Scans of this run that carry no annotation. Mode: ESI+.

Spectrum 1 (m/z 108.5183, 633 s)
```text
#1 88.006:964
#2 96.008:482
#3 97.013:999
#4 98.010:982
#5 106.014:603
```

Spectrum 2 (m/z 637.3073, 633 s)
```text
#1 145.105:40
#2 147.120:74
#3 147.990:49
#4 151.012:40
#5 155.099:43
#6 159.083:38
#7 170.004:43
#8 174.142:38
#9 184.075:47
#10 227.023:38
#11 230.165:38
#12 243.162:75
#13 279.004:39
#14 282.273:36
#15 282.311:38
#16 309.083:42
#17 309.140:36
#18 313.122:36
#19 337.022:260
#20 371.764:45
#21 381.673:45
#22 393.083:294
#23 394.110:54
#24 408.751:45
#25 433.995:70
#26 463.765:46
#27 525.177:246
#28 526.182:75
#29 553.716:39
#30 581.244:857
#31 582.108:42
#32 582.248:149
#33 634.359:46
#34 634.431:54
#35 634.466:59
#36 637.306:999
```

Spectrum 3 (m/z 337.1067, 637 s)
```text
#1 87.042:111
#2 129.072:56
#3 154.973:62
#4 155.178:49
#5 165.092:124
#6 184.121:84
#7 185.137:68
#8 194.085:56
#9 242.052:71
#10 257.242:65
#11 270.841:65
#12 272.916:87
#13 294.201:49
#14 294.228:114
#15 294.731:80
#16 295.199:74
#17 303.739:77
#18 314.198:84
#19 315.318:53
#20 319.199:59
#21 319.292:62
#22 320.221:87
#23 331.236:108
#24 332.255:77
#25 335.240:170
#26 337.106:999
```

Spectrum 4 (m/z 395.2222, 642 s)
```text
#1 146.983:155
#2 149.012:127
#3 157.032:134
#4 167.040:113
#5 169.034:102
#6 170.996:124
#7 173.010:120
#8 174.988:399
#9 177.005:374
#10 181.050:148
#11 185.047:198
#12 189.006:438
#13 190.989:113
#14 191.022:304
#15 196.064:162
#16 201.036:109
#17 203.020:162
#18 211.035:102
#19 275.097:159
#20 299.110:113
#21 313.177:198
#22 313.214:113
#23 331.174:275
#24 333.180:134
#25 334.183:109
#26 349.185:576
#27 351.193:106
#28 354.194:134
#29 356.185:99
#30 367.198:413
#31 368.180:102
#32 369.195:131
#33 372.204:999
#34 374.194:304
#35 374.825:106
#36 390.213:162
```

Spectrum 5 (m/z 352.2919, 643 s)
```text
#1 75.027:212
#2 77.006:73
#3 99.082:87
#4 109.102:80
#5 124.998:104
#6 166.159:76
#7 170.963:87
#8 184.041:128
#9 184.073:919
#10 192.986:62
#11 194.181:87
#12 223.094:69
#13 240.235:69
#14 243.202:101
#15 248.244:111
#16 251.199:73
#17 256.265:83
#18 264.140:90
#19 264.271:999
#20 265.273:173
#21 266.268:59
#22 292.105:104
#23 310.179:97
#24 311.277:108
#25 313.295:170
#26 331.232:66
#27 331.300:437
#28 332.302:69
#29 340.779:104
#30 343.236:94
#31 343.291:340
#32 343.797:194
#33 344.291:184
#34 346.191:128
#35 349.189:101
#36 352.294:76
```

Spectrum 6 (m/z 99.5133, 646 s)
```text
#1 74.937:94
#2 83.999:72
#3 87.042:58
#4 88.005:252
#5 96.012:80
#6 97.011:999
```

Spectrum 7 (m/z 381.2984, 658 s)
```text
#1 109.100:43
#2 128.116:41
#3 143.960:31
#4 163.146:33
#5 169.010:31
#6 170.996:57
#7 184.074:78
#8 200.008:21
#9 205.173:31
#10 209.087:36
#11 213.165:26
#12 243.049:26
#13 252.017:38
#14 278.058:54
#15 281.087:28
#16 288.985:43
#17 296.235:26
#18 315.861:31
#19 321.310:36
#20 337.986:31
#21 338.989:36
#22 340.220:38
#23 341.070:43
#24 353.428:24
#25 355.972:52
#26 357.171:36
#27 362.188:35
#28 362.843:43
#29 366.253:36
#30 376.843:36
#31 377.276:55
#32 379.335:35
#33 381.298:999
```

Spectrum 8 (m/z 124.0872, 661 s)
```text
#1 115.964:126
#2 124.086:999
```

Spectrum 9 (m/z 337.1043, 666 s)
```text
#1 97.067:73
#2 104.017:51
#3 111.118:80
#4 127.047:66
#5 133.831:77
#6 143.168:51
#7 174.989:88
#8 179.102:201
#9 188.929:66
#10 218.886:77
#11 241.906:70
#12 251.148:80
#13 255.891:62
#14 264.307:40
#15 269.092:40
#16 276.162:77
#17 289.283:99
#18 313.890:73
#19 322.064:44
#20 322.303:48
#21 330.986:91
#22 335.224:124
#23 335.304:48
#24 337.105:999
```

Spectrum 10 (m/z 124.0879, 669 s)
```text
#1 115.961:62
#2 116.970:200
#3 124.088:999
```

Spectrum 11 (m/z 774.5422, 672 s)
```text
#1 121.101:43
#2 133.099:47
#3 137.129:44
#4 147.116:44
#5 184.073:999
#6 185.079:52
#7 199.158:63
#8 310.316:55
#9 339.287:74
#10 385.272:303
#11 386.276:110
#12 390.279:220
#13 391.286:47
#14 508.281:44
#15 548.823:43
#16 578.538:47
#17 597.468:44
#18 633.515:113
#19 634.529:91
#20 658.558:45
#21 693.994:48
#22 770.617:77
#23 771.614:92
#24 772.595:93
#25 774.541:672
```

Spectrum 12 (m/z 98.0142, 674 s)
```text
#1 85.118:341
#2 88.008:999
```

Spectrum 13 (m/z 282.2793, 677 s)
```text
#1 97.103:120
#2 110.096:98
#3 115.968:91
#4 205.033:53
#5 207.159:91
#6 221.906:106
#7 228.895:60
#8 231.907:70
#9 233.900:158
#10 235.916:74
#11 238.878:88
#12 253.892:81
#13 256.887:141
#14 258.898:151
#15 261.145:120
#16 261.894:123
#17 279.904:130
#18 282.278:999
```

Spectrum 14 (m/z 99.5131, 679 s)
```text
#1 88.006:766
#2 89.004:611
#3 96.996:411
#4 97.012:999
#5 98.009:400
```

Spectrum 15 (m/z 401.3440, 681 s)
```text
#1 85.028:33
#2 86.098:56
#3 123.088:33
#4 131.091:46
#5 137.084:36
#6 157.101:53
#7 161.096:56
#8 167.045:44
#9 171.116:60
#10 175.117:90
#11 184.073:60
#12 186.075:43
#13 187.111:37
#14 213.081:40
#15 221.032:40
#16 234.195:54
#17 243.181:48
#18 261.170:46
#19 265.249:34
#20 270.011:57
#21 279.211:48
#22 295.039:37
#23 319.202:41
#24 331.214:34
#25 365.321:121
#26 372.239:41
#27 379.211:43
#28 380.252:34
#29 383.327:87
#30 384.337:70
#31 386.743:38
#32 389.261:151
#33 389.744:57
#34 391.252:36
#35 399.312:57
#36 401.342:999
```

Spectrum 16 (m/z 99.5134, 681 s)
```text
#1 88.005:247
#2 89.003:118
#3 92.948:88
#4 97.009:999
#5 97.072:44
#6 98.010:140
```

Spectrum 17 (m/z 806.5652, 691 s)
```text
#1 125.001:70
#2 146.983:169
#3 184.074:999
#4 185.077:42
#5 621.484:90
#6 623.502:53
#7 747.495:73
#8 749.515:49
#9 804.552:222
#10 806.568:261
```

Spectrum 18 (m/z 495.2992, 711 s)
```text
#1 86.097:13
#2 88.049:16
#3 104.104:14
#4 125.002:13
#5 152.112:13
#6 167.144:20
#7 174.927:14
#8 216.036:18
#9 237.145:15
#10 243.288:14
#11 244.273:23
#12 293.830:10
#13 304.953:17
#14 319.797:12
#15 326.257:12
#16 328.192:18
#17 356.998:12
#18 375.671:23
#19 411.502:17
#20 428.432:12
#21 473.129:10
#22 478.207:11
#23 484.140:18
#24 484.368:14
#25 492.424:16
#26 492.555:13
#27 493.241:14
#28 493.371:12
#29 495.299:999
```

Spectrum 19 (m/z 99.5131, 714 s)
```text
#1 74.936:172
#2 88.004:925
#3 92.948:213
#4 96.984:221
#5 97.009:999
#6 98.007:221
```

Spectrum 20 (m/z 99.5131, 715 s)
```text
#1 88.007:457
#2 88.502:122
#3 97.008:999
#4 98.006:165
#5 99.512:632
```

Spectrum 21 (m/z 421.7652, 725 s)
```text
#1 86.096:143
#2 125.000:278
#3 146.988:114
#4 152.992:164
#5 167.035:257
#6 174.990:122
#7 175.004:122
#8 179.025:185
#9 183.027:181
#10 184.072:535
#11 189.006:240
#12 191.004:152
#13 191.103:118
#14 196.950:164
#15 200.143:202
#16 201.003:126
#17 205.015:135
#18 217.045:194
#19 250.975:114
#20 257.983:135
#21 263.082:169
#22 269.077:202
#23 274.986:126
#24 276.039:135
#25 281.073:156
#26 293.291:143
#27 334.168:139
#28 337.171:999
#29 339.160:341
#30 340.145:122
#31 349.688:211
#32 379.243:118
#33 389.711:139
#34 400.761:148
#35 412.238:135
#36 421.768:207
```

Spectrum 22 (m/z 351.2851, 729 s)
```text
#1 82.068:61
#2 123.118:44
#3 125.000:42
#4 184.073:999
#5 262.254:513
#6 263.258:201
#7 342.282:158
#8 342.780:135
#9 343.278:77
```

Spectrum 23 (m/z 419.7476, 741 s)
```text
#1 85.102:421
#2 86.099:823
#3 124.999:606
#4 127.149:837
#5 149.022:842
#6 163.016:319
#7 164.998:171
#8 165.127:162
#9 167.005:227
#10 169.019:305
#11 176.983:310
#12 181.020:305
#13 184.071:999
#14 185.011:199
#15 191.003:180
#16 207.022:171
#17 214.221:171
#18 225.042:199
#19 227.024:222
#20 263.075:245
#21 279.105:185
#22 280.982:166
#23 281.093:176
#24 337.165:351
#25 338.168:171
#26 339.162:273
#27 349.184:194
#28 358.171:180
#29 361.167:740
#30 362.170:240
#31 367.200:273
#32 376.189:208
#33 388.217:240
#34 389.707:185
#35 390.209:231
#36 390.709:185
```

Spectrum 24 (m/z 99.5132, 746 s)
```text
#1 89.018:174
#2 89.092:119
#3 97.010:999
#4 97.108:220
#5 98.008:532
```

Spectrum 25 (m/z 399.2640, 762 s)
```text
#1 82.947:105
#2 85.033:146
#3 97.027:109
#4 99.041:113
#5 109.033:134
#6 127.042:134
#7 149.008:117
#8 154.007:109
#9 178.018:113
#10 190.023:159
#11 190.982:180
#12 200.038:134
#13 205.042:146
#14 228.051:130
#15 233.086:105
#16 244.062:121
#17 247.002:159
#18 258.091:109
#19 263.840:155
#20 264.274:263
#21 357.197:184
#22 370.260:109
#23 373.202:105
#24 378.699:134
#25 378.748:414
#26 378.987:159
#27 379.256:439
#28 379.325:192
#29 379.755:142
#30 380.213:109
#31 380.425:167
#32 381.248:150
#33 387.755:999
#34 388.257:552
#35 389.256:163
#36 397.304:184
```

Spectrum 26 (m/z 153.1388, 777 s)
```text
#1 112.966:41
#2 153.138:999
```

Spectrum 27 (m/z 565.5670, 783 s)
```text
#1 264.271:73
#2 265.276:41
#3 281.299:128
#4 282.279:893
#5 283.281:136
#6 284.286:38
#7 299.307:169
#8 300.305:48
#9 309.330:85
#10 310.311:905
#11 311.312:148
#12 327.338:231
#13 328.349:39
#14 562.315:48
#15 563.370:41
#16 565.566:999
```

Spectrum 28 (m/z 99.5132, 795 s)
```text
#1 74.941:40
#2 79.000:81
#3 88.005:417
#4 89.003:155
#5 91.964:41
#6 97.010:999
#7 98.009:210
```

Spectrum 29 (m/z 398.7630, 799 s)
```text
#1 86.096:64
#2 125.000:67
#3 163.019:54
#4 181.030:48
#5 184.072:49
#6 313.205:41
#7 319.195:70
#8 331.218:206
#9 337.205:999
#10 338.210:173
#11 339.225:65
#12 343.206:46
#13 349.221:45
#14 355.216:135
#15 357.231:45
#16 379.261:101
#17 387.781:41
#18 398.764:405
```

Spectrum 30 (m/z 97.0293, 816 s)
```text
#1 87.006:999
#2 88.640:92
```

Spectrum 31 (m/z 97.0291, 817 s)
```text
#1 87.007:999
#2 95.012:214
```

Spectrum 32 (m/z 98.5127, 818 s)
```text
#1 87.005:999
#2 90.948:54
#3 96.011:667
```

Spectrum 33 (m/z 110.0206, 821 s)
```text
#1 77.999:81
#2 86.008:59
#3 87.005:999
#4 95.014:46
#5 96.010:866
#6 97.011:41
#7 98.014:66
#8 99.014:196
#9 99.949:42
#10 105.016:121
#11 110.021:131
```

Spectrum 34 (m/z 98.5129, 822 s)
```text
#1 78.000:53
#2 79.018:58
#3 86.950:48
#4 87.005:803
#5 90.946:62
#6 96.010:999
#7 97.009:63
```

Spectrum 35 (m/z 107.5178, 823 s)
```text
#1 86.006:385
#2 87.005:999
#3 90.949:205
#4 93.019:270
#5 95.012:508
#6 96.011:647
#7 104.005:295
#8 104.027:287
```

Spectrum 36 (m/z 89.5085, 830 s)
```text
#1 78.001:93
#2 86.008:47
#3 87.005:999
```

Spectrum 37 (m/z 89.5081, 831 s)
```text
#1 77.999:61
#2 87.005:999
```

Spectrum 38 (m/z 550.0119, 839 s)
```text
#1 115.960:325
#2 116.957:51
#3 133.971:160
#4 151.977:117
#5 212.913:57
#6 232.917:40
#7 245.931:44
#8 249.900:43
#9 250.911:44
#10 301.825:62
#11 319.927:73
#12 320.833:55
#13 338.861:42
#14 342.854:51
#15 357.389:43
#16 361.792:62
#17 400.851:49
#18 417.750:43
#19 431.990:40
#20 450.819:74
#21 459.072:42
#22 482.472:45
#23 517.511:42
#24 525.989:101
#25 526.496:71
#26 526.913:48
#27 526.995:999
#28 527.495:249
#29 527.993:51
#30 536.949:43
#31 538.497:127
#32 540.490:42
```

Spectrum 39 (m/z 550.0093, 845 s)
```text
#1 79.057:60
#2 115.961:246
#3 130.997:65
#4 133.969:179
#5 175.986:60
#6 184.958:65
#7 202.959:93
#8 216.993:72
#9 234.970:76
#10 253.832:69
#11 270.928:65
#12 275.887:72
#13 306.831:69
#14 340.938:84
#15 345.838:62
#16 364.748:62
#17 384.297:74
#18 386.398:67
#19 393.420:69
#20 430.930:69
#21 452.227:79
#22 459.929:67
#23 470.997:86
#24 486.181:72
#25 519.512:81
#26 525.994:158
#27 526.467:79
#28 526.996:999
#29 527.495:349
#30 527.998:81
#31 528.510:96
#32 536.999:158
#33 538.442:67
#34 538.499:153
#35 545.945:81
#36 547.040:117
```

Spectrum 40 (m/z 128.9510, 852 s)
```text
#1 90.020:126
#2 90.947:91
#3 96.005:119
#4 114.973:273
#5 118.970:81
#6 119.018:91
#7 124.971:60
#8 128.952:999
```

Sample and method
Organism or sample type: Mus musculus
Mass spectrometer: Bruker impact HD (Q-TOF)
Run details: time: embryonic day 17.5; material: placenta
Project: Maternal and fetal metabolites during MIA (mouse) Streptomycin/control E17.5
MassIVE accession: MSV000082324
